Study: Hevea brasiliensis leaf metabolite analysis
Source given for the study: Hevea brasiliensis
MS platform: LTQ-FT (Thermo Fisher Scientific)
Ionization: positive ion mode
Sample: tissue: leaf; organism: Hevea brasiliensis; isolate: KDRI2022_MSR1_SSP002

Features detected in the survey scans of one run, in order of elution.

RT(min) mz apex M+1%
6.42 666.246 2.0e4 35
6.42 851.265 2.0e4 -
6.42 347.095 1.5e4 -
6.42 1008.363 1.2e4 -
6.42 1188.427 1.2e4 37
6.42 668.233 1.1e4 -
6.42 342.132 1.0e4 -
6.42 1013.319 9.7e3 -
6.42 684.225 7.8e3 -
6.42 705.185 7.5e3 -
6.42 1368.489 6.3e3 -
6.42 1387.003 6.1e3 -
6.45 1369.471 1.0e4 -
6.45 289.092 9.6e3 -
6.45 684.245 6.5e3 -
6.45 649.191 6.3e3 -
6.45 685.228 6.2e3 -
6.45 689.201 5.5e3 -
6.45 204.085 4.6e3 -
6.45 342.612 3.6e3 -
6.47 255.093 1.4e4 -
6.47 533.219 1.1e4 -
6.47 526.180 1.1e4 -
6.47 685.209 1.1e4 -
6.47 272.113 9.8e3 -
6.47 1206.928 9.7e3 -
6.47 255.096 9.0e3 -
6.47 365.114 5.7e3 -
6.47 851.247 5.1e3 -
6.47 703.287 4.7e3 -
6.47 846.293 4.4e3 -
6.47 381.085 3.7e3 -
6.50 236.184 4.8e3 -
6.50 846.261 4.5e3 -
6.52 723.196 2.1e4 40
6.52 792.338 1.5e4 -
6.52 599.279 1.1e4 -
6.52 1388.447 7.2e3 -
6.52 304.640 4.4e3 -
6.55 1391.453 2.6e4 76
6.55 351.134 2.0e4 -
6.55 353.602 1.8e4 -
6.55 1217.388 1.8e4 118
6.55 351.125 1.7e4 -
6.55 353.611 1.5e4 -
6.55 875.255 1.5e4 92
6.55 245.073 1.4e4 -
6.55 1049.313 1.2e4 -
6.55 875.223 1.1e4 68
6.55 1046.303 1.1e4 -
6.55 1049.265 9.3e3 57
6.55 353.615 8.7e3 -
6.55 1046.259 5.4e3 -
6.55 235.737 4.4e3 -
6.59 362.097 2.1e4 -
6.59 533.149 1.2e4 39
6.59 245.075 1.2e4 -
6.59 704.705 1.0e4 -
6.59 704.180 9.6e3 55
6.59 712.200 8.6e3 -
6.59 587.170 8.4e3 -
6.59 351.129 7.4e3 -
6.59 533.136 7.1e3 -
6.59 234.085 6.3e3 -
6.62 374.165 1.3e4 -
6.65 721.238 1.7e4 -
6.69 624.156 2.1e4 -
6.69 379.121 2.0e4 -
6.69 747.333 1.5e4 -
6.69 445.193 1.3e4 -
6.69 587.204 1.2e4 -
6.69 579.151 7.2e3 -
6.69 427.076 6.6e3 -
6.72 746.293 7.2e3 -
6.72 275.097 7.2e3 -
6.76 515.083 9.6e3 -
6.76 542.219 7.6e3 -
6.76 744.084 5.8e3 -
6.76 266.075 5.8e3 -
6.78 561.134 1.1e4 -
6.78 321.115 1.0e4 -
6.78 567.151 6.4e3 -
6.78 663.232 5.8e3 -
6.78 812.420 3.9e3 -
6.81 746.315 8.7e3 -
6.81 266.233 5.5e3 -
6.81 490.161 5.3e3 -
6.81 377.037 3.7e3 -
6.81 539.621 3.7e3 -
6.83 321.116 1.5e4 -
6.83 249.206 1.3e4 -
6.83 611.287 1.1e4 -
6.83 309.004 5.3e3 -
6.83 580.154 4.3e3 -
6.86 487.058 2.0e4 35
6.86 517.224 1.0e4 -
6.86 647.251 9.1e3 -
6.86 495.116 6.1e3 36
6.86 1139.651 5.1e3 -
6.88 377.042 2.3e4 -
